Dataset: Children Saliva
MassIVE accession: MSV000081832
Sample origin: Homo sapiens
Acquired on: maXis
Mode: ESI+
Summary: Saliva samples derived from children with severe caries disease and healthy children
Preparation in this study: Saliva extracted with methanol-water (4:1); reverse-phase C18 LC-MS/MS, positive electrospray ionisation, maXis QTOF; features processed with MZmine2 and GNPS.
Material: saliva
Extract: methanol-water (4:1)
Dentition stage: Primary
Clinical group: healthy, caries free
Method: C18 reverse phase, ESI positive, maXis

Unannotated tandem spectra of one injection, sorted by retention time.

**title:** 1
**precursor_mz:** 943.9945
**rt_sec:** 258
944.007 [1000]
340.928 [217]
393.284 [199]
789.777 [189]
404.942 [184]
514.709 [179]
304.847 [161]
472.742 [151]
563.278 [146]
822.699 [126]
228.117 [123]
870.094 [121]
642.010 [116]
802.930 [111]
641.134 [108]
654.001 [103]
873.037 [98]
763.112 [88]
764.516 [86]
907.019 [83]
472.306 [58]
886.163 [50]
805.543 [43]

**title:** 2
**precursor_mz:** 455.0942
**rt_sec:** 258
455.091 [1000]
358.197 [278]
289.859 [248]
409.059 [245]
357.186 [243]
103.078 [241]
252.138 [210]
313.218 [208]
364.176 [203]
336.069 [194]
137.057 [180]
452.186 [180]
368.127 [166]
409.031 [156]
239.120 [143]
323.223 [143]
392.869 [138]
269.074 [135]
271.073 [115]
179.045 [107]

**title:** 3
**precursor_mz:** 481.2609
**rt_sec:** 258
177.087 [1000]
283.155 [907]
207.097 [753]
359.208 [699]
360.212 [312]
419.225 [214]
208.092 [198]
299.182 [182]
377.213 [179]
439.079 [177]
363.146 [171]
111.007 [165]
255.151 [163]
284.156 [161]
129.073 [159]
254.142 [153]
329.184 [151]
209.128 [148]
253.139 [144]
285.172 [142]
193.114 [136]
451.168 [132]
178.087 [130]
461.324 [124]
299.153 [120]
301.166 [109]
456.882 [97]
451.018 [83]
381.191 [72]
284.114 [58]
222.078 [56]
287.318 [41]

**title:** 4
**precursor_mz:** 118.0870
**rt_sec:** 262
118.085 [1000]
101.015 [244]

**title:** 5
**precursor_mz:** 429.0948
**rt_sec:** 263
429.096 [1000]
266.839 [184]
163.071 [180]
107.972 [178]
139.072 [160]
427.233 [157]
245.060 [153]
363.280 [149]
250.174 [143]
145.098 [133]
168.018 [131]
228.114 [123]
419.197 [123]
369.246 [119]
367.081 [117]
166.027 [112]
167.010 [112]
413.169 [110]
357.837 [82]
385.984 [82]
427.273 [82]
295.194 [49]

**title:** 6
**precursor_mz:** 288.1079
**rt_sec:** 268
288.107 [1000]
167.015 [192]
268.096 [160]
286.108 [104]
184.042 [91]
131.059 [86]
204.138 [82]
107.047 [66]
165.128 [66]
189.017 [53]
229.013 [53]
228.923 [49]
137.077 [48]
265.080 [48]
166.027 [47]
187.024 [46]
202.100 [45]
269.105 [41]
185.044 [38]
186.130 [36]
148.069 [34]
168.021 [31]
220.134 [31]
220.932 [27]
209.109 [20]

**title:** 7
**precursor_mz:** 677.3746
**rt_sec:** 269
207.100 [1000]
283.152 [900]
177.088 [896]
645.341 [813]
613.301 [538]
301.168 [494]
224.141 [462]
537.264 [446]
208.102 [434]
583.317 [426]
163.068 [414]
239.135 [390]
359.201 [363]
165.091 [347]
253.141 [335]
564.063 [335]
207.068 [331]
402.032 [311]
195.118 [299]
652.948 [299]
617.350 [295]
436.282 [291]
352.881 [287]
598.957 [279]
258.012 [271]
295.135 [267]
299.149 [259]
178.094 [223]
274.902 [223]
557.019 [215]
225.122 [207]
253.056 [207]
377.212 [207]
501.193 [195]
570.052 [195]
615.980 [191]

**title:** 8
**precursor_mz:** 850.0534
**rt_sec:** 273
808.003 [1000]
809.012 [207]
397.957 [198]
381.932 [163]
462.922 [127]
648.578 [127]
512.812 [108]
675.969 [108]
676.991 [108]
622.056 [104]
452.929 [101]
580.680 [101]
618.644 [99]
602.968 [94]
638.772 [94]
644.015 [90]
693.240 [90]
716.164 [85]
502.716 [83]
813.955 [76]
471.972 [69]
767.236 [65]
850.058 [65]
544.057 [64]
694.280 [57]
808.088 [55]
728.815 [49]
648.979 [44]

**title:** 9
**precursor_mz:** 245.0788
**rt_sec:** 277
245.076 [1000]
226.049 [138]

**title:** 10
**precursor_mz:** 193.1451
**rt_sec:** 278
82.070 [1000]
121.103 [874]
134.961 [719]
164.981 [459]
152.934 [141]

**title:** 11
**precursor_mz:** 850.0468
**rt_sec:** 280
808.006 [1000]
809.008 [324]
850.038 [284]
285.016 [242]
543.969 [239]
526.289 [218]
657.866 [216]
427.290 [209]
791.461 [164]
716.933 [157]
808.716 [157]
211.189 [155]
643.913 [153]
226.106 [143]
398.887 [143]
353.142 [141]
815.976 [120]
461.009 [113]
410.019 [108]
533.325 [103]
695.998 [103]
561.961 [96]
655.970 [92]
796.873 [89]
733.829 [87]
759.056 [87]
579.750 [82]
614.039 [82]
829.544 [59]
616.269 [47]

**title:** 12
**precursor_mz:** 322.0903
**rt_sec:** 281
322.087 [1000]
233.226 [244]
179.083 [209]
293.067 [195]
264.251 [193]
295.897 [193]
103.054 [185]
181.106 [181]
196.936 [176]
199.043 [171]
254.124 [171]
294.052 [150]
304.093 [150]
302.082 [139]
255.121 [134]
262.100 [129]
303.089 [120]
207.108 [115]
277.851 [115]

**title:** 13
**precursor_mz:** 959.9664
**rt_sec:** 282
959.961 [1000]
438.800 [311]
370.966 [270]
277.988 [241]
673.043 [237]
503.892 [228]
376.050 [224]
719.237 [224]
769.765 [191]
307.752 [166]
345.056 [166]
798.835 [166]
808.539 [166]
594.713 [162]
877.653 [158]
442.137 [145]
849.177 [108]
595.318 [75]
666.117 [54]
469.244 [50]

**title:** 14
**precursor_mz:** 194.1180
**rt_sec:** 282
194.119 [1000]
188.032 [188]
131.948 [132]

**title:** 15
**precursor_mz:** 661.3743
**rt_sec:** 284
629.348 [1000]
239.125 [827]
207.100 [722]
283.147 [632]
163.072 [608]
359.201 [576]
630.357 [513]
597.313 [430]
360.209 [209]
315.182 [208]
177.081 [200]
253.142 [195]
620.438 [191]
598.322 [168]
240.122 [159]
388.880 [155]
311.914 [150]
241.242 [144]
632.379 [139]
301.160 [137]
146.027 [135]
409.160 [135]
477.005 [135]
522.260 [132]
414.854 [126]
216.987 [125]
630.826 [125]
254.945 [123]
629.246 [123]
208.103 [119]
284.153 [112]
237.106 [107]
451.172 [105]
475.052 [105]
491.270 [105]
281.136 [103]

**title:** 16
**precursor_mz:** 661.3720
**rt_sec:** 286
177.088 [1000]
359.201 [476]
315.175 [408]
208.102 [372]
163.079 [293]
352.956 [293]
485.727 [265]
618.512 [265]
429.180 [235]
321.292 [229]
239.122 [226]
598.328 [226]
597.316 [204]
283.145 [192]
383.264 [189]
253.137 [186]
360.199 [186]
258.986 [180]
207.093 [159]
400.147 [156]
629.345 [156]
178.094 [149]
619.160 [146]
646.921 [146]
357.201 [143]
396.841 [137]
237.103 [125]
627.325 [125]
518.708 [116]
561.104 [116]
597.536 [110]
630.349 [110]
646.038 [110]
271.139 [104]
430.129 [73]
597.712 [52]

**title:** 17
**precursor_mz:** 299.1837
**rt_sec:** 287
299.182 [1000]
297.198 [103]
99.044 [89]
248.080 [77]
108.086 [74]
258.247 [70]
239.241 [68]
263.100 [63]
113.056 [59]
127.164 [59]
89.052 [55]
293.063 [34]
260.189 [17]
278.176 [14]

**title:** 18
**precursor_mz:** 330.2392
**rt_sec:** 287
330.238 [1000]
144.039 [460]
312.231 [338]
100.051 [285]
207.097 [179]
158.970 [132]
162.055 [127]
276.918 [127]
306.851 [115]
268.937 [109]
243.069 [91]
98.036 [89]
293.213 [89]
257.067 [84]
267.304 [84]
309.100 [84]
235.167 [83]
307.214 [83]
282.881 [75]
268.069 [69]
311.203 [68]
308.217 [65]
251.105 [64]
313.234 [42]
311.264 [32]
314.260 [25]

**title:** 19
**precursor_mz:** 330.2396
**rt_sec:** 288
330.241 [1000]
100.053 [771]
239.128 [605]
144.042 [526]
207.099 [407]
312.224 [310]
209.116 [271]
266.870 [263]
162.053 [251]
181.157 [248]
312.247 [206]
312.198 [196]
239.097 [191]
225.154 [189]
102.016 [181]
183.173 [181]
171.052 [174]
177.083 [174]
306.985 [164]
280.153 [161]
319.872 [159]
205.127 [154]
269.134 [144]
163.070 [87]
181.020 [74]
328.242 [50]

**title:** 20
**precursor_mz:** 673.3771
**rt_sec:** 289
283.153 [1000]
177.087 [743]
405.886 [431]
359.211 [379]
636.513 [360]
207.098 [354]
562.116 [286]
333.054 [283]
318.385 [241]
312.908 [222]
635.983 [219]
611.729 [212]
178.094 [206]
566.935 [199]
485.108 [190]
353.167 [180]
215.982 [174]
383.049 [174]
583.610 [170]
381.174 [161]
253.146 [132]
598.051 [122]
488.163 [113]
655.108 [106]
187.100 [64]

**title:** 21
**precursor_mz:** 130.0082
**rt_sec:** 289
130.008 [1000]
130.160 [626]

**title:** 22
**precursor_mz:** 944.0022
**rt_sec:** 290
943.991 [1000]
933.527 [172]
681.781 [161]
803.221 [130]
176.961 [125]
188.031 [125]
725.745 [121]
941.459 [111]
909.106 [102]
925.937 [100]
649.750 [92]
237.186 [90]
574.318 [90]
525.872 [89]
509.256 [84]
599.976 [84]
730.557 [80]
520.715 [79]
686.764 [70]
851.865 [61]
888.892 [57]
910.910 [54]
581.114 [48]
907.145 [33]
421.809 [30]
887.128 [30]

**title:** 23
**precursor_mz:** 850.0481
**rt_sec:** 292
808.005 [1000]
850.058 [352]
448.877 [256]
808.994 [203]
583.967 [192]
775.109 [190]
765.809 [180]
257.956 [175]
809.066 [175]
594.385 [172]
320.915 [170]
398.727 [170]
323.069 [165]
436.855 [165]
652.630 [162]
793.453 [152]
563.982 [147]
737.714 [132]
339.915 [127]
225.939 [124]
324.316 [124]
668.930 [122]
810.009 [109]
586.290 [86]
792.626 [63]
808.385 [58]
251.167 [43]
236.976 [35]
813.187 [35]

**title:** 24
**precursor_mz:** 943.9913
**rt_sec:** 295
943.996 [1000]
399.240 [488]
486.143 [229]
619.023 [211]
404.118 [206]
398.246 [203]
911.295 [193]
346.941 [187]
887.084 [177]
574.948 [169]
674.066 [158]
899.401 [156]
344.134 [148]
529.149 [135]
755.033 [135]
532.743 [129]
635.066 [129]
560.046 [127]
296.046 [121]
577.828 [121]
640.655 [113]
484.884 [111]
892.818 [92]
833.148 [90]
450.171 [84]
920.895 [84]
877.865 [74]
606.150 [58]
393.117 [53]
416.875 [50]
598.864 [32]

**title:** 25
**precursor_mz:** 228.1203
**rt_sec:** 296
217.123 [1000]
222.963 [692]
141.942 [669]
215.017 [623]
163.938 [431]
193.193 [315]
82.945 [254]

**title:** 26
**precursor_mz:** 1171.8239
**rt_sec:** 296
421.317 [1000]
376.258 [266]
422.317 [236]
377.261 [117]
796.570 [47]
423.317 [36]
797.589 [18]
378.281 [16]
399.249 [14]
398.242 [10]

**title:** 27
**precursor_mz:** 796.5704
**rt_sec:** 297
376.260 [1000]
421.316 [987]
422.318 [220]
377.261 [131]
378.262 [71]
423.330 [65]
302.186 [61]
649.768 [44]
292.198 [41]
293.180 [38]
421.230 [35]
275.168 [33]
395.271 [26]
278.145 [22]
610.944 [21]
730.878 [21]
715.899 [20]
745.592 [20]
399.250 [20]
777.038 [20]
315.197 [19]
393.430 [19]
512.169 [19]
432.995 [19]
273.891 [19]
377.731 [19]
233.077 [18]
579.937 [18]
576.195 [17]
451.834 [16]
678.384 [16]
680.500 [16]
731.962 [15]
376.343 [14]
321.130 [14]
301.194 [13]

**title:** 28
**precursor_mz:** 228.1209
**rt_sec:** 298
137.094 [1000]
211.178 [873]
167.120 [831]
211.978 [737]
200.203 [695]
85.050 [568]
188.924 [568]
203.158 [431]
164.105 [326]

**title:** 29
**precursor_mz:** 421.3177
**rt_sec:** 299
376.257 [1000]
421.315 [390]
377.269 [153]
394.273 [57]
292.195 [55]
358.254 [47]
359.253 [43]
293.180 [39]
218.141 [34]
289.129 [34]
232.927 [33]
313.189 [29]
378.261 [28]
356.774 [28]
380.232 [28]
364.029 [26]
83.022 [25]
307.036 [23]
357.229 [22]
302.188 [22]
254.212 [20]
228.112 [19]
419.241 [19]
359.205 [19]
400.720 [16]
379.437 [12]
378.369 [10]

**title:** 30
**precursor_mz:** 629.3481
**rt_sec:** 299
283.152 [1000]
207.098 [746]
315.177 [733]
133.085 [303]
602.073 [265]
509.966 [242]
284.153 [211]
99.080 [204]
177.088 [201]
280.965 [188]
530.053 [181]
150.014 [168]
229.119 [160]
566.001 [158]
301.160 [145]
610.303 [140]
556.740 [132]
611.091 [120]
544.689 [107]
508.999 [104]
430.975 [97]
391.004 [94]
571.129 [81]
536.705 [48]

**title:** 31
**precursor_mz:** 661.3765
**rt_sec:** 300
315.178 [1000]
283.149 [669]
207.099 [443]
177.088 [245]
316.174 [115]
208.102 [111]
301.169 [94]
193.080 [61]
163.068 [48]
181.026 [48]
302.160 [48]
629.341 [45]
269.060 [43]
588.046 [42]
136.918 [41]
253.130 [41]
380.115 [39]
378.208 [39]
178.094 [38]
518.991 [38]
604.835 [38]
396.842 [37]
359.202 [36]
348.208 [35]
418.799 [33]
239.129 [32]
630.331 [31]
637.022 [29]
652.112 [29]
254.139 [29]
284.156 [28]
623.496 [26]
453.050 [26]
407.075 [25]
134.924 [22]
655.428 [21]

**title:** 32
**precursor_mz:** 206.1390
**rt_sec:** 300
206.141 [1000]
188.136 [127]
186.114 [121]

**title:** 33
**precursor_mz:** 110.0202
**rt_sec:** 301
98.512 [1000]
89.506 [468]
99.013 [337]
89.000 [182]
98.594 [179]
96.013 [134]
97.404 [126]
90.508 [102]

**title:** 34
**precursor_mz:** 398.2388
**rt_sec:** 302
140.138 [1000]
107.051 [888]
250.153 [806]
273.056 [765]
300.141 [765]
396.233 [765]
285.897 [694]
344.278 [684]
379.167 [633]
309.196 [571]
333.245 [551]
374.167 [520]
357.311 [510]
273.933 [500]
382.252 [490]
273.018 [480]
270.135 [469]
374.253 [429]
396.270 [204]
338.007 [122]

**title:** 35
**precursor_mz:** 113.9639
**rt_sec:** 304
113.965 [1000]
114.092 [860]
113.987 [395]

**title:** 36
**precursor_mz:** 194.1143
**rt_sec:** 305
194.117 [1000]
151.120 [146]

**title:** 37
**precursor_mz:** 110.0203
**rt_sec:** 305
110.018 [1000]
99.011 [763]
87.004 [621]
86.024 [553]
88.005 [416]
98.956 [132]
91.883 [111]

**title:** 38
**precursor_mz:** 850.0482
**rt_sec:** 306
808.003 [1000]
850.051 [562]
289.178 [206]
651.320 [181]
808.105 [165]
267.193 [156]
475.183 [156]
454.012 [154]
451.962 [149]
431.939 [142]
452.932 [138]
802.997 [138]
345.013 [131]
847.977 [126]
696.910 [124]
809.992 [122]
337.250 [119]
655.981 [115]
770.934 [112]
637.159 [110]
809.027 [108]
558.882 [101]
603.120 [101]
232.991 [96]
438.837 [96]
742.657 [87]
367.160 [62]
716.730 [57]
245.921 [28]
571.337 [25]

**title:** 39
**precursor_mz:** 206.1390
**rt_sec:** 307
206.136 [1000]
76.078 [158]
163.974 [99]
189.121 [87]
187.023 [86]
188.129 [78]
170.115 [67]
135.111 [19]

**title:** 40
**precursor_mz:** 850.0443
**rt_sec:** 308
808.001 [1000]
604.279 [369]
697.623 [345]
317.938 [333]
393.812 [329]
850.036 [325]
550.753 [317]
314.872 [310]
628.004 [294]
562.112 [290]
280.876 [278]
592.204 [278]
553.243 [270]
554.985 [250]
612.866 [242]
655.210 [218]
752.107 [218]
694.021 [202]
522.114 [198]
793.849 [198]
611.920 [194]
772.062 [194]
737.969 [187]
669.889 [163]
675.969 [163]
338.032 [159]
733.688 [159]
460.976 [147]
754.691 [139]
669.160 [135]
814.018 [131]
543.954 [127]
222.951 [111]
741.997 [83]
524.961 [67]
550.410 [56]
